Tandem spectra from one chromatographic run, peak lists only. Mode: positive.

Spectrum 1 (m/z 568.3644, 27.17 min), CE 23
60.520 951, 63.857 875, 79.093 1000, 106.373 875, 123.557 865, 132.322 880, 145.236 932, 183.243 905, 360.033 866

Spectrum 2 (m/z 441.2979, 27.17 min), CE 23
61.954 79, 202.855 79, 441.297 1000

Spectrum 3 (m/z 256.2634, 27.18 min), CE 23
256.263 1000

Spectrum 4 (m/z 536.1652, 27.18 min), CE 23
172.986 166, 281.051 267, 299.061 1000, 299.270 198, 415.036 210, 503.106 451

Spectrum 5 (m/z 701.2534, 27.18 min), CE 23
90.977 741, 268.999 709, 355.070 1000, 371.100 857, 558.617 933

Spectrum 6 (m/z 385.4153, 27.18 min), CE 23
355.028 1000

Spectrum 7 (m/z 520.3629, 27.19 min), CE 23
80.096 880, 124.148 867, 159.073 854, 173.954 812, 183.204 818, 350.782 724, 392.332 1000, 476.654 809

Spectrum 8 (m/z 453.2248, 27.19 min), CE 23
72.951 65, 80.059 67, 89.060 67, 148.110 67, 278.292 61, 299.152 83, 354.864 67, 400.162 71, 453.224 1000

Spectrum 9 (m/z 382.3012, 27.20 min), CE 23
64.969 55, 88.978 71, 382.301 1000

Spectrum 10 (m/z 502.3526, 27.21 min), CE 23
141.063 311, 149.045 314, 167.055 318, 281.052 320, 299.062 1000, 415.036 482, 425.904 305

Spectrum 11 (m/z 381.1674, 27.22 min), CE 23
81.091 17, 132.041 17, 148.875 18, 379.117 17, 381.167 1000

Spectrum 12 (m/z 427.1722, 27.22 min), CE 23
67.885 49, 68.956 44, 136.914 53, 202.066 90, 274.928 44, 309.988 48, 347.947 44, 371.221 163, 427.173 1000

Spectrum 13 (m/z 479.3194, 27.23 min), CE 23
60.889 1000, 88.978 930, 128.108 948, 182.846 978, 270.270 997, 279.978 993, 313.065 993, 359.019 886

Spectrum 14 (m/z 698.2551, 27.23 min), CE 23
77.070 240, 163.158 267, 221.085 696, 239.095 513, 295.103 1000, 299.062 403, 369.122 893

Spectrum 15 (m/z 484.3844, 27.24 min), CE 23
89.060 928, 120.014 383, 143.859 400, 377.900 473, 428.286 1000, 467.357 516

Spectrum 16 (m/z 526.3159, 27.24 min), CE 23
97.932 528, 153.913 478, 327.201 1000, 345.814 451

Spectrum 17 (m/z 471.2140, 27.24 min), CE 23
83.021 66, 111.937 54, 127.904 57, 227.058 54, 237.133 86, 316.814 66, 327.663 57, 372.072 62, 408.757 52, 444.131 54, 471.215 1000

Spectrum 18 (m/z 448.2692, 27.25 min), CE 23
62.051 840, 83.113 840, 134.880 1000, 201.032 875, 226.246 945

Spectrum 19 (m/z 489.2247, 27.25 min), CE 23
89.038 18, 119.160 19, 168.071 18, 169.940 17, 371.983 19, 433.250 28, 489.225 1000

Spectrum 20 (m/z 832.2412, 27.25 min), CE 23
91.956 68, 221.084 104, 225.043 59, 239.096 180, 281.051 106, 294.733 65, 295.105 69, 299.061 273, 326.696 69, 354.728 64, 355.070 1000, 355.096 73, 373.312 54, 394.382 53, 415.038 138, 429.089 242

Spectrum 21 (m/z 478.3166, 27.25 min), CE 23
65.045 794, 65.900 758, 115.957 685, 159.868 679, 267.777 944, 280.976 802, 372.742 1000

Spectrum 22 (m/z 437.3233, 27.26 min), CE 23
72.874 91, 80.084 81, 133.086 95, 169.018 81, 199.176 84, 437.324 1000

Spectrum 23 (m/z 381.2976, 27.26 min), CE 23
74.931 10, 202.930 12, 287.283 11, 288.232 13, 331.054 10, 331.088 10, 381.298 1000

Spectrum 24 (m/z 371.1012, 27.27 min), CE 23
62.950 177, 73.047 169, 99.903 195, 196.162 162, 285.010 476, 355.069 1000

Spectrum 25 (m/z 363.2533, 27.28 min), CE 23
88.978 777, 119.952 472, 223.223 536, 233.054 1000, 319.169 493, 338.105 555

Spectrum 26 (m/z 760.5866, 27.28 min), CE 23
149.045 225, 167.055 111, 184.073 1000, 221.085 269, 225.044 231, 239.096 177, 281.052 353, 282.052 139, 283.049 110, 299.062 863, 300.062 420, 301.059 480, 355.070 394, 356.072 206, 357.068 277, 358.068 109, 359.028 216, 360.030 138, 415.039 256, 416.038 224, 417.036 283, 429.088 309, 430.090 266, 431.087 562, 503.109 143, 504.107 329, 505.106 687, 760.582 329

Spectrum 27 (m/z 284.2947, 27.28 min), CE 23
284.295 1000

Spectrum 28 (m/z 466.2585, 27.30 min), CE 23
76.096 1000, 107.968 761, 109.939 918, 318.683 934

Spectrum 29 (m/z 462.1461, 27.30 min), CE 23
54.911 896, 69.908 888, 131.830 816, 314.986 1000

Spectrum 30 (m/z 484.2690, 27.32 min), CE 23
57.052 95, 89.060 134, 94.102 96, 335.123 110, 374.246 108, 467.357 123, 484.274 1000

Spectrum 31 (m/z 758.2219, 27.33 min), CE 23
80.948 34, 88.978 30, 124.073 24, 149.045 83, 167.056 112, 184.073 161, 199.092 26, 221.084 131, 225.042 56, 225.133 30, 239.095 214, 281.051 259, 288.059 28, 295.105 65, 299.062 1000, 313.114 47, 341.019 73, 355.070 398, 359.029 370, 366.097 33, 415.037 397, 417.652 26, 429.089 522, 475.002 37, 503.107 528, 731.854 31, 758.220 76

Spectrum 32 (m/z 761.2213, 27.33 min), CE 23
95.979 75, 149.045 87, 184.073 1000, 222.085 96, 240.096 99, 265.144 86, 281.050 103, 299.062 275, 300.062 330, 301.059 181, 302.063 97, 355.071 96, 360.029 92, 361.028 124, 416.038 84, 430.091 116, 431.087 197, 432.091 109, 480.941 91, 505.106 127, 506.105 152, 583.827 103, 709.418 82

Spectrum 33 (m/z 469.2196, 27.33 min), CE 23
76.896 59, 209.881 60, 308.819 61, 329.850 70, 351.661 75, 400.974 87, 428.479 75, 461.063 85, 469.220 1000

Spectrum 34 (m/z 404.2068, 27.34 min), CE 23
55.621 1000, 80.423 873, 87.459 881, 87.861 837, 88.768 916, 218.981 800, 381.182 837

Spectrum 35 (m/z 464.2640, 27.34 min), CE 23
64.940 852, 115.974 1000, 203.111 815, 207.774 789, 231.163 812, 267.700 882, 297.065 767, 347.014 723, 411.009 826

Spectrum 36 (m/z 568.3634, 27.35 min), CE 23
68.082 984, 80.091 759, 122.091 785, 552.871 1000

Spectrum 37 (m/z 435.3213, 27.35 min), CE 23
68.962 858, 81.873 842, 153.141 882, 199.228 1000, 239.012 854, 282.061 887, 314.336 877, 315.708 965, 331.858 835

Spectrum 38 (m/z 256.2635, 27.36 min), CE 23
256.263 1000

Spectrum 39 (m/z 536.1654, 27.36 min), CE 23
121.957 159, 179.853 182, 225.277 180, 281.052 316, 283.857 174, 292.904 167, 299.062 1000, 321.004 164, 359.029 176, 415.036 549, 458.158 172, 503.105 394

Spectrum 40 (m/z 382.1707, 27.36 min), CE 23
163.928 74, 284.075 71, 338.317 69, 382.171 1000

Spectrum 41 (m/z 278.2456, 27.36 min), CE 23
73.971 174, 94.922 189, 101.887 192, 111.912 178, 149.024 848, 179.014 170, 236.930 175, 278.245 1000

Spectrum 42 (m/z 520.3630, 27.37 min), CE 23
88.995 1000, 89.977 820, 97.057 950, 158.798 918, 207.130 949

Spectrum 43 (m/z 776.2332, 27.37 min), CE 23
111.001 302, 295.003 337, 299.061 459, 355.070 1000, 371.103 425, 429.089 360, 564.566 308, 595.385 316

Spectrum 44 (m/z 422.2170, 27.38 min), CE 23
52.312 768, 58.859 711, 106.327 906, 119.084 1000, 206.155 822, 219.453 835, 247.381 775

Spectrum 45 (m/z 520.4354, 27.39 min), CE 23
100.100 772, 102.132 896, 282.962 1000, 459.696 951

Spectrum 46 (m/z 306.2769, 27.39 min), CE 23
54.470 122, 71.561 132, 75.061 129, 82.200 136, 96.155 147, 96.705 161, 174.748 125, 281.321 162, 306.276 1000

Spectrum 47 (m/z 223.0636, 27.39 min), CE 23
61.997 94, 70.984 112, 74.059 102, 89.075 117, 157.174 106, 223.064 1000

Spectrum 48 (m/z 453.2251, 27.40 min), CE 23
84.039 80, 147.912 85, 247.201 80, 315.030 77, 453.225 1000

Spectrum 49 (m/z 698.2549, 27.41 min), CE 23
149.045 258, 221.084 346, 225.043 222, 239.095 1000, 295.103 757, 299.062 238, 330.355 200, 351.921 172, 369.121 711, 666.799 192

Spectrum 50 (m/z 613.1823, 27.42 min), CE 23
73.896 320, 103.957 318, 154.942 295, 332.036 391, 355.070 377, 356.070 1000, 357.068 962, 358.070 751

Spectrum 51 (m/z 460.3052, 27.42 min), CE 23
147.946 996, 317.046 913, 403.047 1000, 447.892 960

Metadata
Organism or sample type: Homo sapiens
Acquired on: Thermo Orbitrap Exploris 240
Material: cultured fibroblast cells
Strain: HFF-hTERT fibroblasts
Treatment: mock infection
Time: 48 hours post infection
Sample: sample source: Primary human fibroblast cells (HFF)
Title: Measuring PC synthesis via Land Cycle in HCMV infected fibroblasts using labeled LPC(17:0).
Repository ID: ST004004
